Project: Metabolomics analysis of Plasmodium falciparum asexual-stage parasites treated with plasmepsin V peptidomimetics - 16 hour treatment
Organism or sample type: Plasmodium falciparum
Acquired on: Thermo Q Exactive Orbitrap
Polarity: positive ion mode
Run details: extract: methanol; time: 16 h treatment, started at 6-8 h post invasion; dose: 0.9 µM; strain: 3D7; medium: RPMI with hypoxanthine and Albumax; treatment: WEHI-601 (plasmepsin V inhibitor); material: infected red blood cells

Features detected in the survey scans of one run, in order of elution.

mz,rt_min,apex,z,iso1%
606.084,18.56,1.0e5,-,-
416.012,18.56,6.4e4,-,-
400.039,18.56,5.7e4,-,-
277.731,18.56,3.8e4,-,-
394.031,18.58,2.5e5,1,9
513.978,18.58,7.5e4,-,-
412.795,18.58,4.0e4,-,-
733.123,18.58,3.8e4,-,-
649.898,18.58,3.6e4,-,-
383.216,18.60,5.8e4,-,-
304.248,18.60,3.6e4,-,-
378.057,18.63,2.5e5,1,15
491.996,18.63,5.2e4,-,-
212.116,18.65,4.8e4,-,-
711.141,18.65,4.5e4,-,-
148.060,18.65,4.4e4,-,-
529.949,18.65,3.7e4,-,-
239.127,18.66,7.0e4,-,-
462.349,18.66,4.8e4,2,70
340.717,18.66,3.9e4,-,-
169.086,18.66,3.5e4,-,-
153.957,18.68,3.9e4,-,-
176.961,18.70,1.6e5,-,-
257.152,18.70,4.2e4,-,-
229.181,18.71,8.5e4,-,-
340.203,18.71,5.8e4,-,-
293.098,18.71,4.8e4,-,-
248.021,18.71,4.1e4,-,-
302.898,18.71,3.9e4,-,-
340.293,18.73,6.7e4,-,-
142.938,18.73,4.9e4,-,-
340.327,18.73,4.9e4,-,-
133.028,18.73,4.0e4,-,-
218.974,18.76,7.8e4,-,-
292.941,18.76,6.4e4,-,-
137.983,18.76,5.1e4,-,-
212.128,18.76,3.9e4,-,-
167.034,18.78,1.1e5,-,-
132.102,18.78,4.6e4,-,-
206.654,18.80,1.2e5,2,17
236.985,18.80,4.4e4,-,-
249.205,18.80,3.8e4,-,-
453.395,18.85,5.3e4,-,-
302.565,18.85,5.1e4,-,-
166.050,18.86,2.7e5,-,-
340.302,18.86,1.1e5,-,-
227.199,18.86,6.7e4,-,-
198.943,18.86,3.6e4,-,-
97.991,18.88,1.3e5,-,-
340.190,18.88,5.7e4,-,-
453.409,18.91,7.0e4,-,-
340.203,18.95,5.6e4,-,-
340.192,19.01,7.1e4,-,-
340.338,19.01,6.5e4,-,-
227.139,19.01,5.0e4,-,-
453.239,19.01,4.1e4,-,-
151.096,19.03,5.1e4,-,-
424.102,19.06,1.1e5,1,22
196.133,19.06,3.5e4,-,-
252.144,19.08,1.0e5,-,-
196.105,19.10,3.9e4,-,-
306.093,19.12,6.0e4,-,-
340.327,19.12,6.0e4,-,-
227.212,19.12,3.6e4,-,-
412.795,19.16,3.8e4,-,-
302.899,19.18,3.6e4,-,-
173.081,19.22,5.7e4,-,-
175.119,19.22,4.4e4,-,-
142.948,19.23,5.3e4,-,-
194.084,19.28,4.1e4,-,-
340.315,19.30,6.5e4,-,-
340.216,19.32,1.2e5,-,-
250.188,19.35,5.4e4,-,-
97.991,19.38,1.7e5,-,-
150.026,19.40,5.6e4,-,-
227.151,19.40,5.3e4,-,-
453.395,19.40,5.0e4,-,-
332.257,19.40,3.8e4,-,-
100.112,19.42,1.0e5,-,-
199.169,19.42,4.8e4,-,-
387.247,19.42,4.0e4,-,-
236.180,19.42,3.7e4,-,-
497.336,19.42,3.6e4,-,-
234.077,19.45,7.8e4,-,-
272.233,19.47,3.6e4,-,-
398.324,19.47,3.6e4,-,-
342.265,19.48,5.6e4,-,-
165.054,19.48,5.0e4,-,-
177.091,19.50,4.4e4,-,-
285.742,19.53,5.5e4,-,-
184.073,19.53,4.0e4,-,-
327.008,19.55,5.2e4,-,-
158.913,19.55,5.1e4,-,-
163.075,19.55,3.9e4,-,-
349.766,19.58,7.8e4,-,-
453.409,19.58,7.0e4,-,-
340.337,19.58,5.6e4,-,-
167.107,19.60,3.9e4,-,-
162.929,19.67,6.3e4,-,-
340.178,19.67,3.7e4,-,-
299.712,19.72,4.9e4,-,-
193.143,19.72,3.8e4,-,-
178.903,19.74,4.7e4,-,-
132.121,19.80,1.4e5,-,-
340.342,19.80,4.7e4,-,-
130.966,19.80,4.1e4,-,-
340.293,19.82,6.2e4,-,-
218.984,19.84,9.4e4,-,-
106.086,19.84,5.6e4,-,-
599.400,19.85,4.9e4,-,-
452.359,19.90,5.5e4,-,-
340.804,19.94,4.1e4,-,-
235.118,19.95,9.6e4,-,-
294.206,19.95,5.1e4,-,-
331.755,19.97,1.3e5,-,-
453.429,19.97,4.4e4,-,-
285.241,19.99,1.4e5,-,-
413.790,19.99,8.3e4,2,32
312.217,19.99,3.6e4,-,-
340.203,20.00,7.0e4,2,36
453.257,20.00,4.0e4,-,-
300.203,20.02,8.7e4,-,-
340.293,20.07,5.7e4,-,-
340.315,20.07,5.4e4,-,-
340.717,20.07,4.7e4,-,-
302.898,20.07,4.6e4,-,-
340.337,20.12,8.0e4,2,40
227.218,20.12,4.5e4,-,-
300.706,20.12,4.1e4,-,-
453.463,20.12,3.9e4,-,-
612.908,20.17,8.1e4,-,-
195.968,20.19,5.7e4,-,-
659.902,20.21,1.4e5,-,-
612.551,20.21,9.2e4,2,62
612.623,20.22,1.3e5,-,-
571.783,20.22,7.2e4,-,-
612.694,20.24,1.5e5,-,-
714.726,20.24,1.3e5,-,-
659.977,20.24,1.3e5,-,-
660.055,20.24,1.1e5,-,-
571.984,20.24,1.1e5,-,-
373.233,20.24,9.5e4,-,-
779.515,20.24,8.9e4,-,-
572.047,20.24,8.0e4,-,-
857.266,20.24,4.0e4,-,-
857.168,20.24,3.7e4,-,-
612.836,20.26,1.6e5,-,-
714.642,20.26,1.2e5,-,-
779.609,20.26,8.2e4,-,-
779.789,20.26,7.1e4,-,-
857.668,20.26,6.7e4,-,-
536.234,20.26,6.2e4,-,-
340.179,20.26,4.8e4,-,-
660.131,20.26,4.4e4,-,-
659.748,20.27,2.2e5,-,-
659.822,20.27,1.5e5,-,-
659.670,20.27,1.0e5,-,-
714.556,20.27,9.4e4,3,90
612.979,20.27,8.9e4,-,-
571.847,20.27,8.8e4,-,-
779.700,20.27,7.4e4,-,-
779.336,20.27,4.5e4,-,-
714.476,20.29,8.7e4,3,122
572.118,20.29,7.4e4,-,-
779.426,20.29,7.4e4,-,-
779.879,20.29,4.2e4,-,-
176.924,20.29,3.8e4,-,-
453.410,20.31,5.3e4,-,-
571.915,20.32,9.7e4,-,-
714.891,20.32,7.8e4,-,-
205.154,20.32,7.4e4,-,-
599.401,20.32,4.9e4,-,-
285.742,20.32,4.7e4,-,-
612.768,20.34,1.7e5,-,-
571.982,20.34,1.4e5,-,-
217.950,20.34,5.5e4,-,-
952.633,20.34,4.8e4,-,-
214.647,20.36,1.1e5,2,35
227.199,20.42,4.5e4,-,-
227.152,20.44,4.5e4,-,-
302.565,20.46,5.4e4,-,-
212.074,20.47,4.1e4,-,-
340.191,20.52,5.2e4,-,-
177.957,20.54,8.8e4,-,-
123.040,20.54,4.1e4,-,-
462.348,20.56,5.6e4,-,-
245.186,20.57,5.4e4,-,-
85.064,20.57,4.2e4,-,-
308.568,20.57,3.8e4,-,-
412.795,20.59,4.0e4,-,-
475.324,20.59,3.8e4,-,-
104.110,20.61,6.4e4,-,-
146.165,20.62,4.5e4,-,-
340.293,20.64,5.3e4,-,-
302.898,20.64,3.8e4,-,-
277.731,20.64,3.7e4,-,-
104.114,20.66,3.6e4,-,-
341.002,20.69,5.3e4,-,-
243.158,20.69,3.8e4,-,-
362.985,20.71,3.6e4,-,-
